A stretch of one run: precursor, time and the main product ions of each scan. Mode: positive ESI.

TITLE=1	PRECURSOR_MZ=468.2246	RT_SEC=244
330.080; 1.00
154.046; 0.64
468.224; 0.32
136.035; 0.30
331.082; 0.21
159.025; 0.08
338.109; 0.08
349.075; 0.07
466.282; 0.07
294.058; 0.06
421.666; 0.06
178.051; 0.06
254.259; 0.06
310.091; 0.06
163.141; 0.05
450.258; 0.05
226.970; 0.05
290.207; 0.05
351.117; 0.05
449.302; 0.05
196.060; 0.05
331.117; 0.05
370.793; 0.05
207.036; 0.05
233.067; 0.05
348.951; 0.05
407.090; 0.05
466.242; 0.05
END

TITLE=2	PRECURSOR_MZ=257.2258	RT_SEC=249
257.228; 1.00
147.117; 0.21
214.973; 0.20
161.130; 0.18
148.115; 0.15
175.149; 0.15
93.065; 0.10
214.869; 0.09
121.096; 0.08
177.104; 0.08
248.958; 0.07
149.129; 0.07
218.932; 0.07
232.979; 0.05
END

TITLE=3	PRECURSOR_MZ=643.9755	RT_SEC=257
497.060; 1.00
520.979; 0.90
253.110; 0.75
539.296; 0.67
149.048; 0.57
622.059; 0.55
415.060; 0.52
591.271; 0.52
217.093; 0.47
391.067; 0.47
421.219; 0.47
522.130; 0.47
622.026; 0.45
417.164; 0.43
584.800; 0.43
352.837; 0.40
402.963; 0.40
496.954; 0.40
544.702; 0.40
END

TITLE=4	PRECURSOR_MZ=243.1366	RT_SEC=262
243.133; 1.00
213.128; 0.13
224.962; 0.11
86.961; 0.11
106.992; 0.09
145.036; 0.08
128.981; 0.07
185.010; 0.06
105.028; 0.05
END

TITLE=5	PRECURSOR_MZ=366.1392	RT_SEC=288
366.141; 1.00
213.001; 0.17
90.966; 0.17
347.256; 0.15
307.276; 0.14
323.080; 0.14
113.055; 0.13
343.798; 0.11
261.034; 0.11
336.898; 0.11
303.199; 0.10
364.191; 0.10
END

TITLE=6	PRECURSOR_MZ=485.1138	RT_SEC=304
485.115; 1.00
222.156; 0.06
300.169; 0.05
338.114; 0.05
200.954; 0.05
445.234; 0.05
463.965; 0.05
337.826; 0.04
415.143; 0.04
399.209; 0.04
443.054; 0.04
482.285; 0.04
227.054; 0.04
332.859; 0.04
354.021; 0.03
225.060; 0.03
269.955; 0.03
304.068; 0.03
373.233; 0.03
461.327; 0.03
243.012; 0.03
387.000; 0.03
END

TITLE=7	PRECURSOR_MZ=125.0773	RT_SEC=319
125.078; 1.00
115.960; 0.48
END

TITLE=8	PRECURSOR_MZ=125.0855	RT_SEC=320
115.964; 1.00
102.948; 0.40
98.091; 0.35
END

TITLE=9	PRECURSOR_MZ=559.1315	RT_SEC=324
559.131; 1.00
373.101; 0.15
223.061; 0.11
357.067; 0.07
301.065; 0.05
355.073; 0.05
297.083; 0.04
371.106; 0.04
374.096; 0.04
224.063; 0.04
372.104; 0.03
358.077; 0.03
298.078; 0.03
297.046; 0.03
225.043; 0.03
356.071; 0.02
226.041; 0.02
299.062; 0.02
227.037; 0.02
285.982; 0.02
337.110; 0.02
359.068; 0.02
476.812; 0.02
192.995; 0.02
229.037; 0.02
275.137; 0.02
505.077; 0.02
291.119; 0.02
END

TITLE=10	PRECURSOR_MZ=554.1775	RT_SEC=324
371.099; 1.00
355.067; 0.75
223.065; 0.57
372.100; 0.50
299.064; 0.45
357.065; 0.31
297.076; 0.27
373.101; 0.23
356.069; 0.20
551.633; 0.19
285.005; 0.18
225.043; 0.18
281.050; 0.12
224.062; 0.11
225.065; 0.10
266.994; 0.09
298.084; 0.09
301.060; 0.09
300.065; 0.08
550.629; 0.08
207.029; 0.06
359.028; 0.05
429.087; 0.05
283.051; 0.05
445.122; 0.05
149.041; 0.04
264.084; 0.04
355.003; 0.04
END

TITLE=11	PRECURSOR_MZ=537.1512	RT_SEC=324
371.101; 1.00
355.071; 0.83
299.060; 0.64
223.063; 0.50
372.100; 0.36
285.011; 0.32
357.068; 0.26
281.063; 0.19
225.044; 0.18
373.086; 0.14
341.018; 0.13
359.054; 0.13
224.062; 0.13
357.156; 0.11
356.059; 0.10
282.042; 0.09
346.052; 0.09
303.023; 0.08
394.743; 0.08
265.025; 0.08
243.007; 0.07
297.093; 0.07
337.110; 0.07
375.083; 0.07
351.952; 0.07
359.004; 0.07
451.038; 0.07
353.197; 0.06
END

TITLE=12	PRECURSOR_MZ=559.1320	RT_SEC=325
559.130; 1.00
357.067; 0.13
373.101; 0.09
225.047; 0.06
356.075; 0.05
223.060; 0.05
374.096; 0.05
371.099; 0.04
285.017; 0.04
301.057; 0.04
359.042; 0.03
299.073; 0.03
355.058; 0.03
544.924; 0.03
268.993; 0.02
286.006; 0.02
224.047; 0.02
305.018; 0.02
432.083; 0.02
289.004; 0.02
287.004; 0.02
226.062; 0.02
412.960; 0.02
504.825; 0.02
129.089; 0.02
262.007; 0.02
297.078; 0.02
372.088; 0.02
END

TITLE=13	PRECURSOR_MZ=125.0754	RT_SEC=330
115.957; 1.00
END

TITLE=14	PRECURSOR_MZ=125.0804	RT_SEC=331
125.079; 1.00
115.959; 0.19
END

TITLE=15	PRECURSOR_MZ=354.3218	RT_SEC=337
331.304; 1.00
313.291; 0.53
354.320; 0.43
332.307; 0.43
113.073; 0.22
295.277; 0.22
76.999; 0.15
349.318; 0.15
95.008; 0.12
147.082; 0.12
315.287; 0.11
97.098; 0.09
141.104; 0.09
336.305; 0.09
107.047; 0.08
131.082; 0.07
314.297; 0.07
331.264; 0.07
350.309; 0.07
121.061; 0.06
186.135; 0.06
326.154; 0.06
89.033; 0.06
270.862; 0.06
285.261; 0.06
339.133; 0.06
341.209; 0.06
313.167; 0.06
END

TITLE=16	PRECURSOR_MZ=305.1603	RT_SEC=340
305.156; 1.00
303.166; 0.16
113.058; 0.10
162.904; 0.09
223.860; 0.08
280.886; 0.08
232.877; 0.07
283.000; 0.07
149.015; 0.07
237.923; 0.07
280.914; 0.06
282.901; 0.06
298.909; 0.06
266.185; 0.06
287.858; 0.06
303.215; 0.06
285.977; 0.05
169.084; 0.05
END

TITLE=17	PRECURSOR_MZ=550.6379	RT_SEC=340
548.629; 1.00
265.159; 0.80
452.154; 0.80
493.995; 0.80
186.072; 0.77
494.024; 0.74
360.777; 0.71
307.184; 0.69
211.991; 0.66
338.097; 0.66
463.335; 0.66
475.851; 0.66
493.103; 0.66
348.988; 0.63
517.228; 0.63
328.904; 0.60
535.927; 0.57
509.834; 0.54
548.458; 0.51
548.484; 0.51
305.139; 0.49
190.893; 0.46
337.111; 0.46
END

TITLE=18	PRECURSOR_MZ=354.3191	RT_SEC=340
331.303; 1.00
354.317; 0.41
313.292; 0.31
131.086; 0.17
332.296; 0.11
314.297; 0.11
147.078; 0.09
149.105; 0.08
295.285; 0.08
95.012; 0.08
196.983; 0.07
77.000; 0.07
333.822; 0.07
331.220; 0.06
350.310; 0.06
117.067; 0.06
285.018; 0.06
308.917; 0.06
163.113; 0.05
289.031; 0.05
79.000; 0.04
145.094; 0.04
293.150; 0.04
END

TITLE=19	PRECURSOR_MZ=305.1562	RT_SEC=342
305.158; 1.00
280.896; 0.21
77.077; 0.09
254.898; 0.07
234.893; 0.06
268.902; 0.06
282.918; 0.06
262.888; 0.05
277.192; 0.04
END

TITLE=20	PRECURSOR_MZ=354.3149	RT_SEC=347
331.304; 1.00
354.320; 0.45
313.293; 0.39
332.309; 0.32
296.279; 0.17
95.010; 0.15
75.016; 0.12
295.287; 0.09
103.063; 0.09
89.036; 0.08
335.245; 0.08
77.011; 0.08
131.084; 0.07
147.077; 0.07
181.125; 0.07
111.057; 0.07
156.992; 0.07
85.092; 0.06
135.039; 0.06
149.098; 0.06
271.244; 0.06
314.297; 0.06
206.949; 0.05
261.228; 0.05
113.070; 0.05
216.151; 0.05
349.316; 0.05
331.252; 0.04
END

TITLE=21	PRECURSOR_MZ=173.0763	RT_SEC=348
173.076; 1.00
139.984; 0.10
151.936; 0.05
133.928; 0.05
END

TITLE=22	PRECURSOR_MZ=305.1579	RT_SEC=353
305.155; 1.00
280.899; 0.12
303.181; 0.09
262.894; 0.08
282.899; 0.08
218.896; 0.08
252.915; 0.07
166.097; 0.06
265.003; 0.06
157.973; 0.06
250.881; 0.05
176.947; 0.05
231.867; 0.05
246.895; 0.04
236.913; 0.04
239.912; 0.04
254.901; 0.04
297.901; 0.04
303.105; 0.04
135.922; 0.03
219.120; 0.03
235.897; 0.03
END

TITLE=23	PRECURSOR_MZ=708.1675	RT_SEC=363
708.168; 1.00
357.066; 0.20
373.097; 0.09
447.116; 0.09
299.059; 0.09
358.068; 0.08
223.059; 0.08
355.070; 0.08
431.088; 0.08
371.104; 0.07
361.019; 0.06
301.056; 0.06
356.070; 0.06
372.102; 0.05
285.015; 0.05
284.058; 0.05
374.109; 0.05
448.126; 0.05
298.082; 0.04
431.059; 0.04
375.090; 0.04
376.097; 0.04
430.106; 0.04
297.083; 0.04
343.016; 0.04
220.908; 0.04
359.024; 0.04
192.993; 0.04
END

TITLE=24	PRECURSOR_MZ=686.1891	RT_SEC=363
355.069; 1.00
445.118; 0.86
371.103; 0.60
356.075; 0.59
359.029; 0.57
223.062; 0.56
429.089; 0.42
431.088; 0.32
373.101; 0.32
372.102; 0.32
446.120; 0.30
299.060; 0.25
285.007; 0.25
337.107; 0.18
430.089; 0.18
266.999; 0.13
267.996; 0.13
225.044; 0.12
357.067; 0.12
358.984; 0.12
682.293; 0.10
281.050; 0.10
297.085; 0.10
286.008; 0.10
360.017; 0.10
361.008; 0.09
448.116; 0.08
268.985; 0.08
END

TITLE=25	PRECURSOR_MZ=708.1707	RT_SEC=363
708.167; 1.00
374.109; 0.19
358.073; 0.16
356.069; 0.15
372.094; 0.11
287.018; 0.10
375.072; 0.09
447.126; 0.09
449.121; 0.09
225.062; 0.08
357.062; 0.08
297.106; 0.07
365.133; 0.07
373.107; 0.06
431.087; 0.06
223.073; 0.06
337.107; 0.06
225.040; 0.05
227.132; 0.05
302.055; 0.05
430.091; 0.05
373.050; 0.05
299.059; 0.05
300.053; 0.05
371.096; 0.05
446.118; 0.05
641.982; 0.05
355.068; 0.05
END

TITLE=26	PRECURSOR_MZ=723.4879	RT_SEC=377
663.455; 1.00
664.461; 0.60
607.388; 0.36
685.434; 0.35
608.396; 0.21
439.205; 0.20
551.326; 0.20
495.264; 0.18
552.330; 0.16
686.433; 0.13
665.462; 0.13
496.265; 0.08
553.321; 0.06
609.415; 0.05
687.444; 0.05
496.567; 0.04
END

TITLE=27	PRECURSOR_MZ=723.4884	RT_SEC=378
663.454; 1.00
664.457; 0.43
685.435; 0.42
607.387; 0.34
551.330; 0.26
495.262; 0.25
686.438; 0.13
608.392; 0.13
552.331; 0.12
496.272; 0.10
665.457; 0.10
439.201; 0.09
609.395; 0.05
END

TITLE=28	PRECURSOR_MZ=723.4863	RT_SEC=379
663.455; 1.00
664.457; 0.51
607.391; 0.28
551.331; 0.23
495.267; 0.18
685.437; 0.18
665.460; 0.17
608.398; 0.14
552.333; 0.10
439.201; 0.07
686.438; 0.05
496.269; 0.05
END

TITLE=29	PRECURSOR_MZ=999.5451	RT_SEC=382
337.104; 1.00
338.111; 0.22
685.428; 0.13
339.124; 0.07
686.441; 0.05
435.723; 0.04
END

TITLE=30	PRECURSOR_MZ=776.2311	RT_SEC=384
371.101; 1.00
355.069; 0.53
445.120; 0.52
372.100; 0.45
299.062; 0.32
223.064; 0.31
429.087; 0.29
359.028; 0.25
297.080; 0.23
446.122; 0.22
447.120; 0.21
285.007; 0.21
373.099; 0.20
356.069; 0.17
503.110; 0.15
357.070; 0.14
776.222; 0.12
281.047; 0.11
225.050; 0.11
430.090; 0.10
519.140; 0.10
360.031; 0.09
504.106; 0.08
266.998; 0.07
505.109; 0.07
301.066; 0.07
224.060; 0.07
431.083; 0.06
END

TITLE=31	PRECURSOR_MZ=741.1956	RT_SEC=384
299.060; 1.00
359.029; 0.71
429.086; 0.60
503.111; 0.51
239.093; 0.42
300.064; 0.41
281.051; 0.27
430.085; 0.26
355.071; 0.25
504.107; 0.25
167.051; 0.23
149.042; 0.22
415.042; 0.21
221.082; 0.19
301.056; 0.19
356.067; 0.18
341.016; 0.17
505.098; 0.17
360.031; 0.16
361.024; 0.15
431.090; 0.15
225.045; 0.15
416.040; 0.14
283.038; 0.12
295.098; 0.09
357.075; 0.09
344.972; 0.09
358.075; 0.08
END

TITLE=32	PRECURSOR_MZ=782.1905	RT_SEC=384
782.191; 1.00
357.063; 0.67
372.104; 0.57
301.058; 0.52
299.064; 0.42
373.102; 0.42
374.101; 0.37
371.101; 0.32
505.106; 0.30
355.068; 0.29
356.074; 0.28
300.062; 0.25
429.095; 0.24
431.110; 0.24
223.064; 0.23
446.121; 0.23
358.074; 0.22
287.002; 0.21
391.108; 0.21
359.030; 0.20
283.052; 0.20
447.114; 0.20
225.044; 0.19
285.009; 0.19
663.453; 0.19
224.066; 0.17
298.091; 0.16
375.091; 0.16
END

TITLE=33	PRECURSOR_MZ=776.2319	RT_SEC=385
371.102; 1.00
355.070; 0.67
445.118; 0.50
299.061; 0.45
223.063; 0.38
372.103; 0.33
429.092; 0.28
297.083; 0.27
373.100; 0.23
359.028; 0.23
446.119; 0.22
430.086; 0.21
357.065; 0.18
356.070; 0.18
503.106; 0.16
285.011; 0.16
447.124; 0.14
301.064; 0.10
298.082; 0.09
504.102; 0.09
520.146; 0.08
341.013; 0.08
519.139; 0.08
281.052; 0.08
431.081; 0.07
741.188; 0.07
776.230; 0.07
224.063; 0.06
END

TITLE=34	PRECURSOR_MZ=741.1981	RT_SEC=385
299.061; 1.00
429.090; 0.52
503.108; 0.37
415.040; 0.35
300.061; 0.34
504.125; 0.30
239.096; 0.24
359.027; 0.24
225.040; 0.23
301.064; 0.22
355.070; 0.22
505.099; 0.14
281.047; 0.14
356.075; 0.13
430.091; 0.12
221.084; 0.11
241.094; 0.11
416.034; 0.10
167.054; 0.10
149.039; 0.08
506.102; 0.07
266.997; 0.07
341.019; 0.06
150.040; 0.06
326.973; 0.06
242.107; 0.06
431.079; 0.06
282.056; 0.05
END

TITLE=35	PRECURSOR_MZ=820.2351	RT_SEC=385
355.068; 1.00
371.102; 0.97
429.089; 0.37
372.107; 0.36
356.065; 0.35
297.074; 0.31
445.117; 0.31
299.057; 0.28
431.089; 0.22
223.063; 0.22
359.026; 0.20
287.008; 0.19
504.103; 0.19
239.097; 0.17
373.097; 0.17
519.143; 0.16
301.060; 0.16
341.019; 0.15
285.010; 0.14
450.751; 0.14
446.120; 0.13
281.048; 0.13
360.027; 0.13
167.056; 0.12
415.665; 0.12
150.023; 0.11
326.971; 0.11
430.084; 0.11
END

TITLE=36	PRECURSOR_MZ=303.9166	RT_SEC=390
280.902; 1.00
262.888; 0.46
252.905; 0.34
254.900; 0.34
281.904; 0.34
297.889; 0.25
253.897; 0.23
102.962; 0.20
244.875; 0.19
282.888; 0.19
250.907; 0.18
116.958; 0.17
192.862; 0.17
270.907; 0.17
139.068; 0.16
302.181; 0.16
299.908; 0.15
192.897; 0.14
221.940; 0.14
236.884; 0.14
237.887; 0.14
196.976; 0.14
216.884; 0.14
288.155; 0.14
159.108; 0.13
158.957; 0.13
218.900; 0.12
219.880; 0.12
END

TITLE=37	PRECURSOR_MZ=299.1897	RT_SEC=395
283.181; 1.00
253.174; 0.89
133.088; 0.76
238.880; 0.73
250.910; 0.73
273.155; 0.70
160.002; 0.68
277.905; 0.68
288.867; 0.68
210.011; 0.62
117.947; 0.59
279.230; 0.54
239.126; 0.51
182.973; 0.46
179.151; 0.43
END

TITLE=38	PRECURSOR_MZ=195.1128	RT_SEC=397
89.054; 1.00
133.085; 0.16
107.061; 0.13
154.934; 0.13
135.921; 0.12
151.092; 0.12
135.084; 0.10
154.103; 0.10
136.081; 0.09
177.108; 0.09
152.074; 0.08
152.932; 0.07
164.981; 0.05
END

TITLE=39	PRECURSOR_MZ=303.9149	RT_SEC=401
280.901; 1.00
252.905; 0.43
234.896; 0.36
270.915; 0.30
262.887; 0.23
232.880; 0.22
282.894; 0.22
244.884; 0.20
254.891; 0.20
298.905; 0.17
137.058; 0.15
286.150; 0.14
236.891; 0.14
248.897; 0.12
250.883; 0.12
128.982; 0.11
193.880; 0.11
208.898; 0.11
264.918; 0.10
300.910; 0.10
261.879; 0.10
202.884; 0.10
262.025; 0.09
113.055; 0.09
256.113; 0.09
281.897; 0.08
240.865; 0.08
263.887; 0.08
END

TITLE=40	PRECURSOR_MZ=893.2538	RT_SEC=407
355.069; 1.00
371.102; 0.39
356.070; 0.33
445.118; 0.32
429.088; 0.27
299.062; 0.26
359.027; 0.26
223.062; 0.21
357.067; 0.20
503.109; 0.20
446.119; 0.16
372.106; 0.15
373.097; 0.15
447.114; 0.15
167.054; 0.14
430.097; 0.14
285.013; 0.12
281.051; 0.11
815.227; 0.11
415.040; 0.11
239.090; 0.10
431.082; 0.10
297.085; 0.10
301.061; 0.10
360.031; 0.10
505.108; 0.09
224.062; 0.08
300.063; 0.07
END

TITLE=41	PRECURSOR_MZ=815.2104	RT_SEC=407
355.071; 1.00
356.070; 0.57
299.058; 0.54
239.095; 0.53
503.112; 0.31
415.034; 0.30
429.092; 0.29
357.066; 0.19
373.083; 0.19
344.980; 0.18
221.087; 0.18
267.005; 0.18
281.052; 0.17
359.036; 0.15
299.098; 0.14
416.041; 0.14
225.037; 0.13
578.125; 0.13
167.052; 0.13
506.115; 0.10
207.035; 0.10
241.104; 0.09
417.037; 0.09
357.026; 0.09
415.082; 0.09
295.104; 0.08
300.060; 0.08
95.086; 0.08
END

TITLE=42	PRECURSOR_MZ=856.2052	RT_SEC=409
371.097; 1.00
355.068; 0.98
856.211; 0.74
373.099; 0.52
430.087; 0.50
447.122; 0.50
357.072; 0.49
372.108; 0.40
299.064; 0.36
356.071; 0.35
431.086; 0.35
358.065; 0.34
223.065; 0.34
445.120; 0.34
297.084; 0.31
448.122; 0.29
446.123; 0.26
225.040; 0.25
374.107; 0.22
167.056; 0.20
361.037; 0.20
359.060; 0.18
429.098; 0.18
360.029; 0.16
175.133; 0.16
301.066; 0.16
505.107; 0.16
817.215; 0.15
END

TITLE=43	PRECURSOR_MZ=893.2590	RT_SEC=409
355.069; 1.00
371.102; 0.93
299.065; 0.48
356.068; 0.44
359.027; 0.34
223.061; 0.29
503.108; 0.24
357.072; 0.23
446.124; 0.23
372.096; 0.22
445.116; 0.20
429.079; 0.18
430.084; 0.17
239.093; 0.16
221.085; 0.16
504.113; 0.16
447.118; 0.15
300.059; 0.15
577.135; 0.14
281.051; 0.14
373.100; 0.13
341.014; 0.11
266.998; 0.10
815.227; 0.09
579.119; 0.08
818.212; 0.08
343.017; 0.08
415.042; 0.08
END

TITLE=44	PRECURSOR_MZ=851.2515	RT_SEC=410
371.100; 1.00
355.065; 0.73
445.119; 0.49
356.068; 0.39
297.082; 0.38
429.084; 0.27
281.051; 0.23
373.109; 0.21
372.104; 0.20
446.119; 0.19
359.025; 0.15
357.068; 0.13
431.077; 0.12
430.102; 0.10
223.063; 0.09
490.092; 0.09
817.209; 0.08
207.040; 0.08
241.072; 0.08
342.027; 0.07
463.124; 0.07
301.057; 0.07
285.005; 0.07
744.955; 0.07
447.124; 0.07
489.545; 0.07
820.728; 0.07
358.072; 0.06
END

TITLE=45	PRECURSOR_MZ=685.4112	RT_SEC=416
625.377; 1.00
569.316; 0.40
626.386; 0.37
513.258; 0.36
570.341; 0.25
401.130; 0.20
458.204; 0.15
514.267; 0.13
665.458; 0.11
571.312; 0.10
603.548; 0.09
147.119; 0.09
622.021; 0.08
627.379; 0.08
416.220; 0.08
353.216; 0.08
478.105; 0.08
245.031; 0.08
263.091; 0.08
222.029; 0.07
223.017; 0.07
274.290; 0.07
346.151; 0.07
576.721; 0.07
647.381; 0.07
683.695; 0.07
193.026; 0.06
253.102; 0.06
END

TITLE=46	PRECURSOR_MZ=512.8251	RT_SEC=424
489.805; 1.00
510.511; 0.87
282.278; 0.39
272.277; 0.31
381.803; 0.24
421.812; 0.23
271.274; 0.22
300.303; 0.21
254.255; 0.20
503.831; 0.19
283.277; 0.19
485.822; 0.18
188.924; 0.17
488.830; 0.17
281.293; 0.16
507.826; 0.15
490.812; 0.15
504.836; 0.15
487.811; 0.15
509.502; 0.15
165.048; 0.14
310.315; 0.14
503.365; 0.14
173.075; 0.14
107.963; 0.13
311.316; 0.12
464.987; 0.12
268.154; 0.12
END

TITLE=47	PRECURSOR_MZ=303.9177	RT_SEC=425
280.898; 1.00
282.898; 0.54
232.877; 0.48
234.890; 0.44
262.890; 0.42
298.912; 0.31
252.907; 0.30
236.883; 0.27
263.891; 0.22
250.879; 0.22
236.905; 0.18
228.885; 0.17
268.896; 0.16
211.895; 0.15
270.912; 0.15
281.908; 0.14
192.895; 0.13
95.083; 0.12
124.083; 0.12
233.869; 0.12
235.904; 0.12
245.953; 0.12
201.871; 0.12
214.086; 0.11
235.890; 0.11
135.082; 0.11
241.960; 0.11
245.870; 0.11
END

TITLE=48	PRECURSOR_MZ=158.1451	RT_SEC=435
115.957; 1.00
133.973; 0.41
114.975; 0.24
146.963; 0.22
101.935; 0.20
127.094; 0.19
135.967; 0.18
109.102; 0.17
147.952; 0.17
148.954; 0.14
END

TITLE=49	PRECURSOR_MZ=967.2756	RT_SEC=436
355.070; 1.00
429.092; 0.59
371.105; 0.50
372.103; 0.40
356.070; 0.33
373.101; 0.24
359.028; 0.23
430.088; 0.20
446.119; 0.19
445.119; 0.17
949.266; 0.15
360.032; 0.15
297.079; 0.14
341.018; 0.14
521.124; 0.14
431.088; 0.14
221.086; 0.13
667.178; 0.13
519.130; 0.13
285.003; 0.12
652.144; 0.12
357.069; 0.12
227.034; 0.10
281.049; 0.10
417.035; 0.10
503.099; 0.10
239.095; 0.10
889.229; 0.10
END

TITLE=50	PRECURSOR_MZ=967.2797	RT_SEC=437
355.069; 1.00
371.101; 0.92
429.089; 0.73
445.119; 0.45
223.062; 0.35
299.062; 0.35
430.085; 0.26
359.029; 0.24
300.058; 0.23
372.100; 0.23
446.120; 0.21
356.071; 0.18
447.114; 0.16
281.056; 0.16
357.062; 0.15
503.107; 0.14
239.084; 0.13
520.143; 0.11
282.057; 0.11
285.018; 0.11
950.281; 0.11
889.245; 0.11
431.095; 0.10
167.051; 0.09
297.078; 0.09
225.043; 0.08
341.025; 0.08
371.054; 0.08
END

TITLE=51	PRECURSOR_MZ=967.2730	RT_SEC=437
355.069; 1.00
371.101; 0.86
429.088; 0.68
445.118; 0.40
372.102; 0.34
299.061; 0.30
359.025; 0.26
446.122; 0.23
430.097; 0.20
447.117; 0.19
431.087; 0.13
239.089; 0.13
297.085; 0.12
356.069; 0.12
285.009; 0.11
281.049; 0.11
357.064; 0.10
503.108; 0.10
373.106; 0.10
221.085; 0.09
295.107; 0.09
223.076; 0.09
223.065; 0.08
891.238; 0.08
949.262; 0.07
504.105; 0.07
892.236; 0.07
225.038; 0.06
END

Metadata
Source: Homo sapiens
Mass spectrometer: maXis
Study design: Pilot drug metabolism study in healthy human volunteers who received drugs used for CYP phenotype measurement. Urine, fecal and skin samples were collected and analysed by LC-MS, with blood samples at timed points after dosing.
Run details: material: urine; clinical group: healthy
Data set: DrugMetabolism
